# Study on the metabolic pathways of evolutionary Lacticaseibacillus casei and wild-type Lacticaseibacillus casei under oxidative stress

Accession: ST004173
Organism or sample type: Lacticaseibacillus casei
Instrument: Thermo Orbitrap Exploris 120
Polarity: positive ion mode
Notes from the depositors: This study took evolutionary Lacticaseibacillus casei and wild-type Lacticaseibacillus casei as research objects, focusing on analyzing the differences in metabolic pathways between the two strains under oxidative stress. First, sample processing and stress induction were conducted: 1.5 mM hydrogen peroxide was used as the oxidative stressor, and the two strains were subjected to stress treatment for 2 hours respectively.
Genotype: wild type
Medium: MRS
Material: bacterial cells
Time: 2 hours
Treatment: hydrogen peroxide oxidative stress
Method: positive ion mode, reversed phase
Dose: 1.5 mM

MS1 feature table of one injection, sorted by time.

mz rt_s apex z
440.251 192 3.8e6 -
478.270 192 3.6e6 -
606.263 192 3.2e6 -
324.156 192 3.2e6 -
618.298 192 2.6e6 2
629.328 192 2.5e6 -
771.032 192 2.3e6 3
341.693 192 2.3e6 -
523.753 192 2.1e6 2
252.929 192 5.2e6 -
518.261 192 4.5e6 2
657.274 192 4.3e6 1
887.918 192 2.5e6 2
453.564 192 2.1e6 3
567.776 192 2.0e6 2
281.114 192 1.3e7 1
231.171 192 1.2e7 1
252.678 192 7.2e6 2
271.526 192 6.8e6 3
328.175 192 6.4e6 2
440.215 192 6.2e6 -
345.214 192 5.5e6 -
399.261 192 5.3e6 1
720.835 192 5.2e6 2
203.139 192 5.2e6 -
276.135 192 5.0e6 -
336.568 192 5.0e6 3
631.792 192 4.0e6 2
374.229 192 3.8e6 -
823.081 192 3.1e6 3
485.272 192 2.3e6 -
324.663 192 2.2e6 -
788.379 192 2.1e6 1
860.406 192 2.1e6 -
406.786 192 2.0e6 -
603.317 192 2.0e6 -
146.060 192 2.0e6 -
610.324 193 1.2e7 2
272.179 193 5.6e6 2
662.842 193 4.6e6 2
429.271 193 3.2e6 -
583.278 193 3.0e6 2
261.650 193 2.2e6 -
479.251 193 2.1e6 -
233.150 193 2.1e6 -
461.227 193 2.1e6 -
267.785 193 2.0e6 -
314.208 193 1.9e6 -
458.262 193 1.1e7 1
293.191 193 8.4e6 2
235.108 193 4.5e6 -
302.208 193 2.7e6 -
274.691 193 2.6e6 -
454.267 193 2.6e6 -
785.044 193 2.3e6 3
567.284 193 2.1e6 -
308.687 193 8.5e6 2
552.264 193 6.0e6 2
483.736 193 4.2e6 -
859.407 193 3.8e6 2
316.223 193 3.4e6 -
340.193 193 2.4e6 -
496.747 193 2.1e6 -
590.313 193 2.0e6 -
371.229 194 1.5e7 1
390.684 194 1.5e7 2
171.113 194 1.1e7 1
635.305 194 4.8e6 -
387.224 194 4.7e6 -
456.246 194 4.3e6 -
886.416 194 3.0e6 1
337.198 194 3.0e6 -
598.289 194 2.8e6 2
449.760 194 2.6e6 -
274.942 194 2.4e6 -
235.671 194 2.3e6 -
484.229 194 2.2e6 2
334.730 194 2.0e6 -
443.712 194 1.0e7 2
571.309 194 9.2e6 1
286.159 194 3.0e6 -
681.359 194 2.8e6 -
555.314 194 2.4e6 -
478.720 194 2.2e6 -
424.693 194 4.8e6 2
310.150 194 4.6e6 -
316.187 194 3.6e6 -
535.768 194 3.2e6 -
513.789 194 2.6e6 2
286.176 194 1.5e7 1
305.157 194 5.8e6 1
543.281 194 4.7e6 2
290.189 194 4.5e6 3
322.176 194 3.9e6 -
470.225 194 3.9e6 -
591.302 194 3.6e6 2
346.234 194 2.9e6 -
851.409 194 2.3e6 2
271.177 194 2.2e6 -
316.212 195 9.3e6 1
848.380 195 7.1e6 1
561.799 195 6.3e6 2
811.893 195 4.9e6 2
352.151 195 4.0e6 -
292.139 195 4.0e6 -
808.417 195 3.1e6 2
636.303 195 2.7e6 -
409.172 195 2.6e6 -
525.305 195 2.4e6 -
814.396 195 2.4e6 -
592.785 195 2.3e6 2
712.837 195 2.1e6 -
552.750 195 2.1e6 2
237.650 195 2.1e6 -
407.193 195 2.1e6 -
315.204 195 2.1e6 -
382.161 195 2.0e6 -
774.363 195 7.5e6 1
848.750 195 5.0e6 3
665.315 195 4.4e6 1
295.165 195 4.3e6 -
294.145 195 4.0e6 -
197.129 195 3.4e6 -
321.659 195 3.1e6 -
883.761 195 2.9e6 3
333.159 195 2.3e6 -
776.048 195 2.3e6 -
682.321 195 2.0e6 -
403.219 195 1.9e6 -
846.881 195 1.1e7 2
261.123 195 9.5e6 1
281.113 195 8.0e6 -
330.166 195 8.0e6 -
468.744 195 7.7e6 2
114.091 195 4.4e6 -
775.715 195 3.5e6 -
373.281 195 2.2e6 -
936.482 195 2.1e6 1
778.720 195 2.0e6 3
300.192 195 9.0e6 1
598.320 195 8.3e6 1
642.310 195 7.4e6 1
289.647 195 7.2e6 2
669.006 195 6.6e6 3
721.695 195 4.9e6 3
418.220 195 4.8e6 2
360.224 195 4.3e6 -
433.741 195 4.1e6 2
417.235 195 3.7e6 -
504.243 195 3.2e6 -
322.666 195 3.2e6 -
769.718 195 2.7e6 3
417.194 195 2.4e6 -
568.310 195 2.2e6 -
712.367 195 2.2e6 3
415.219 195 2.1e6 -
824.411 196 1.2e7 3
500.241 196 8.9e6 2
229.118 196 7.9e6 -
385.730 196 4.5e6 2
842.901 196 3.9e6 2
756.877 196 3.4e6 2
782.866 196 2.6e6 2
602.801 196 2.5e6 -
412.735 196 2.1e6 -
211.108 196 2.0e6 -
835.435 196 4.0e6 1
637.324 196 3.2e6 3
227.139 196 3.1e6 -
602.980 196 3.1e6 -
525.291 196 2.9e6 2
399.236 196 2.8e6 -
204.123 196 2.8e6 -
515.283 196 2.5e6 -
353.164 196 2.4e6 2
257.145 196 2.0e6 -
474.256 196 1.0e7 1
673.352 196 9.7e6 -
778.413 196 6.6e6 1
602.646 196 6.4e6 -
623.789 196 5.0e6 2
596.341 196 3.1e6 -
472.277 196 2.9e6 -
550.797 196 2.4e6 -
682.820 196 2.1e6 -
366.208 197 1.5e7 2
879.459 197 8.8e6 1
874.454 197 7.3e6 2
265.155 197 3.6e6 -
553.302 197 3.1e6 -
667.840 197 2.8e6 2
389.709 197 2.6e6 -
619.289 197 2.2e6 2
440.232 197 1.3e7 2
551.781 197 9.3e6 2
345.213 197 8.3e6 1
332.218 197 5.8e6 -
630.328 197 4.9e6 1
191.626 197 3.3e6 -
514.257 197 2.1e6 -
260.197 197 2.0e6 -
316.223 197 1.1e7 1
669.358 197 8.7e6 1
440.251 197 4.4e6 -
669.322 197 3.0e6 2
624.337 197 2.5e6 1
553.803 197 9.9e6 2
496.265 197 6.4e6 2
685.386 197 4.6e6 1
412.253 197 4.5e6 1
292.692 197 4.1e6 2
453.162 197 3.5e6 -
549.799 197 3.2e6 2
499.259 197 2.8e6 -
352.187 197 2.7e6 -
653.862 197 2.4e6 2
325.716 197 2.3e6 -
389.179 197 2.2e6 -
594.326 197 2.2e6 -
452.214 197 2.1e6 2
295.129 198 1.2e7 1
586.320 198 1.2e7 1
367.197 198 7.0e6 1
306.671 198 5.4e6 2
201.147 198 5.3e6 -
803.909 198 5.2e6 2
384.223 198 4.7e6 1
740.396 198 4.1e6 1
450.245 198 3.6e6 1
743.357 198 2.6e6 -
415.256 198 2.2e6 -
724.315 198 2.1e6 -
475.240 198 2.1e6 1
432.733 198 1.3e7 2
553.285 198 8.7e6 -
864.459 198 7.8e6 1
838.884 198 7.7e6 2
588.805 198 5.1e6 2
719.850 198 4.1e6 2
383.193 198 2.6e6 -
423.230 198 2.3e6 2
773.387 198 2.1e6 1
358.197 198 1.9e6 -
144.081 198 5.2e6 -
161.107 198 3.9e6 -
383.229 198 3.0e6 -
553.780 198 2.8e6 2
610.325 198 2.6e6 2
292.129 198 2.6e6 -
391.198 198 2.6e6 -
652.834 198 2.5e6 2
401.240 198 2.4e6 -
427.221 198 2.1e6 -
564.298 198 2.0e6 3
626.352 199 7.2e6 1
449.240 199 5.6e6 -
359.229 199 4.6e6 -
454.266 199 3.4e6 -
298.223 199 2.4e6 -
342.190 199 1.2e7 2
293.148 199 5.9e6 2
253.165 199 3.7e6 -
451.219 199 2.1e6 -
509.749 199 2.0e6 2
319.140 199 2.0e6 -
245.186 199 1.2e7 1
682.371 199 1.0e7 2
326.208 199 6.9e6 1
394.711 199 6.9e6 2
326.171 199 3.4e6 -
237.123 199 3.4e6 -
235.108 199 3.2e6 -
584.284 199 3.0e6 2
812.417 199 2.5e6 1
742.374 199 2.2e6 -
507.212 199 1.3e7 1
548.749 199 6.7e6 2
580.273 199 4.5e6 -
404.249 199 4.2e6 1
741.380 199 2.3e6 -
371.193 199 2.0e6 -
614.315 199 2.0e6 -
529.299 200 1.4e7 1
785.879 200 5.8e6 2
823.739 200 3.0e6 3
857.090 200 1.1e7 3
292.192 200 5.7e6 -
284.186 200 4.9e6 3
389.254 200 3.1e6 3
541.299 200 2.9e6 1
292.443 200 2.9e6 -
425.775 200 2.7e6 2
287.161 200 2.7e6 -
650.283 200 2.4e6 2
335.698 200 2.4e6 -
366.202 200 2.1e6 -
300.200 200 1.3e7 2
349.184 200 8.2e6 1
373.681 200 7.8e6 2
511.288 200 7.6e6 1
295.166 200 5.2e6 -
672.826 200 3.9e6 2
608.341 200 3.4e6 1
772.363 200 3.0e6 -
388.254 200 2.4e6 -
597.811 200 2.4e6 2
302.653 200 2.2e6 -
478.929 200 2.2e6 3
408.213 200 2.1e6 -
659.326 200 2.1e6 1
871.455 200 1.9e6 -
553.335 201 3.8e6 1
277.171 201 3.3e6 -
436.230 201 3.3e6 2
753.404 201 3.1e6 2
306.145 201 2.8e6 -
352.187 201 2.6e6 -
704.331 201 2.4e6 2
728.858 201 2.3e6 2
739.850 201 1.3e7 2
525.304 201 7.3e6 1
634.284 201 6.4e6 1
435.225 201 4.2e6 -
276.134 201 2.9e6 -
640.811 201 8.7e6 2
836.939 201 5.2e6 2
278.161 201 4.4e6 2
204.136 201 4.1e6 -
771.864 201 3.6e6 1
559.309 201 2.4e6 -
818.407 201 2.2e6 1
525.268 201 1.3e7 1
557.330 201 1.1e7 1
441.788 201 5.0e6 2
500.309 201 2.9e6 -
490.757 201 2.8e6 2
723.405 201 2.5e6 -
445.193 201 2.1e6 -
921.934 201 2.0e6 2
318.203 202 1.3e7 1
474.228 202 7.6e6 2
947.448 202 5.9e6 1
403.255 202 5.9e6 -
600.336 202 4.1e6 1
493.232 202 3.6e6 1
407.239 202 2.7e6 -
577.635 202 2.3e6 -
796.383 202 2.3e6 -
647.825 202 2.2e6 2
555.246 202 1.1e7 1
580.765 202 8.4e6 2
524.775 202 6.3e6 1
560.293 202 3.8e6 2
488.271 202 3.7e6 1
639.372 202 3.5e6 1
913.935 202 3.1e6 2
752.893 202 3.0e6 -
551.762 202 2.8e6 -
454.266 202 2.6e6 1
874.933 202 2.4e6 2
202.180 202 2.3e6 -
218.139 202 2.1e6 -
404.222 202 5.9e6 2
807.437 202 4.9e6 1
541.262 202 4.9e6 2
417.235 202 3.2e6 -
680.312 202 2.4e6 2
536.259 202 2.1e6 2
334.140 202 1.9e6 -
411.223 202 1.5e7 1
229.155 202 1.3e7 1
780.426 202 5.5e6 1
280.186 202 4.5e6 3
728.395 202 3.1e6 1
577.301 202 2.9e6 -
372.177 202 2.9e6 -
346.198 203 8.8e6 -
265.155 203 7.5e6 1
684.356 203 7.4e6 1
433.205 203 7.2e6 1
501.219 203 6.2e6 1
735.331 203 4.4e6 1
879.938 203 3.7e6 2
638.316 203 3.0e6 1
537.304 203 3.0e6 1
386.696 203 2.9e6 2
380.218 203 2.8e6 -
547.253 203 2.7e6 1
357.177 203 2.3e6 -
775.368 203 1.2e7 2
217.097 203 1.1e7 1
547.298 203 6.9e6 1
594.284 203 5.8e6 1
445.225 203 5.2e6 2
477.271 203 4.7e6 1
539.319 203 3.5e6 1
334.176 203 2.8e6 1
772.389 203 2.8e6 -
403.219 203 2.7e6 -
479.298 203 2.7e6 -
